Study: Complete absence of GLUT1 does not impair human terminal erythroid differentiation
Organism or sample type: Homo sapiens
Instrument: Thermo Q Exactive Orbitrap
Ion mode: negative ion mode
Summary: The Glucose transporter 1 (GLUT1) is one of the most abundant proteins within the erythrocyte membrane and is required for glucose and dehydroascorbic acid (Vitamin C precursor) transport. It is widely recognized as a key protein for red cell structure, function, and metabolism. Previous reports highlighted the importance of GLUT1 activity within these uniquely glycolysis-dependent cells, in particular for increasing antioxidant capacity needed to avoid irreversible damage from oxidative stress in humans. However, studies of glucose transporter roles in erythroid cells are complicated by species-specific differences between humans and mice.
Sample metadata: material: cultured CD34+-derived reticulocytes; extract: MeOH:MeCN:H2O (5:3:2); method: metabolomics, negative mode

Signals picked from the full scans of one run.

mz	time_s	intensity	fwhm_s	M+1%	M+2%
633.1265	32	2.0e5	3	25	9
731.0945	32	8.5e4	3	24	14
338.9883	32	7.0e4	6	-	-
611.1441	32	1.9e6	5	25	10
305.0684	32	6.7e5	4	23	-
709.1119	32	5.0e5	2	26	17
354.0610	32	1.6e5	4	11	4
565.0471	32	1.6e5	5	19	-
216.9087	32	1.1e5	2	-	-
194.9265	33	4.1e5	3	-	-
356.9894	33	1.0e5	3	-	-
128.0337	33	1.1e5	1	-	-
216.9184	33	1.0e5	4	-	-
207.0137	33	7.3e4	4	10	-
96.9586	34	4.1e6	4	-	-
147.0285	34	7.0e5	3	6	1
133.0127	34	6.8e5	3	4	-
98.9542	34	1.8e5	4	-	-
606.0738	34	1.1e5	5	20	-
378.0973	34	7.4e4	5	18	-
505.9877	34	5.6e5	4	14	3
132.0287	35	3.2e6	3	4	1
135.0284	35	2.0e6	3	-	-
146.0445	35	1.7e6	3	6	1
191.0186	35	1.3e6	3	8	2
292.9231	35	6.6e5	2	-	-
259.0220	35	5.7e5	3	7	15
158.9241	35	3.4e5	2	-	-
425.0804	35	3.2e5	3	18	8
129.0178	35	3.2e5	4	6	-
289.0327	35	3.1e5	3	-	-
117.0178	35	2.4e5	3	-	-
115.0021	35	1.9e5	3	-	-
111.0072	35	1.9e5	3	7	-
171.0052	35	1.8e5	3	-	-
390.9002	35	1.8e5	1	-	-
261.0377	35	1.4e5	3	-	-
275.0171	35	1.2e5	3	-	-
184.9845	35	7.8e4	4	-	-
192.8930	35	7.3e4	3	-	-
356.9992	35	7.2e4	3	-	-
194.9455	35	4.8e6	2	-	-
176.9348	35	3.8e6	2	-	-
426.0218	35	1.3e6	2	11	2
314.9051	35	3.8e5	2	-	-
229.0112	35	3.1e5	3	-	-
196.8939	35	2.0e5	3	-	-
267.0718	35	1.7e5	2	11	-
454.1498	35	1.2e5	2	22	-
196.9497	35	8.3e4	2	-	-
193.0343	35	6.7e4	2	-	-
96.9679	36	4.1e7	2	0	1
179.0549	36	9.8e6	2	6	1
78.9574	36	8.2e6	2	-	-
195.0500	36	5.5e6	2	7	1
132.9448	36	3.9e6	2	-	-
134.9419	36	1.4e6	2	-	-
165.0392	36	5.7e5	3	-	-
216.9276	36	5.1e5	2	-	-
190.0169	36	1.8e5	4	-	-
198.9169	36	1.7e5	2	-	-
174.9457	36	1.2e5	2	-	-
336.8870	36	1.0e5	1	-	-
195.9751	36	9.8e4	2	-	-
102.0545	36	7.3e4	3	-	-
193.9781	36	6.9e4	2	-	-
177.0393	36	2.2e6	2	6	-
87.0071	36	8.2e5	2	-	-
290.0879	36	5.6e5	1	12	-
149.0442	36	5.5e5	2	5	-
191.0550	36	4.7e5	2	6	-
112.0388	36	4.7e5	2	-	-
452.1341	36	2.9e5	2	12	-
105.0177	36	2.1e5	2	-	-
164.8385	36	1.8e5	1	-	-
274.8869	36	1.4e5	1	-	-
75.0071	36	1.2e5	3	-	-
140.9744	36	1.0e5	2	-	-
136.0318	36	9.8e4	3	-	-
236.0769	36	9.1e4	2	-	-
144.8683	36	8.9e4	1	-	-
70.9444	36	8.6e4	1	-	-
166.8341	36	7.7e4	1	-	-
87.9709	36	7.7e4	2	-	-
304.0604	36	7.5e4	2	-	-
72.9414	36	7.0e4	2	-	-
92.9264	36	2.0e7	1	-	-
94.9234	36	1.3e7	1	-	-
128.0338	36	4.4e6	1	6	-
154.9269	36	2.0e6	1	-	-
152.8824	36	2.0e6	1	-	-
212.8861	36	9.6e5	1	-	-
156.9240	36	6.9e5	1	-	-
154.8794	36	6.5e5	1	-	-
136.9162	36	2.8e5	1	-	-
162.8412	36	2.4e5	1	-	-
347.0396	36	2.3e5	1	-	-
292.8272	36	2.3e5	1	-	-
236.8653	36	2.1e5	1	-	-
282.0650	36	2.0e5	1	-	-
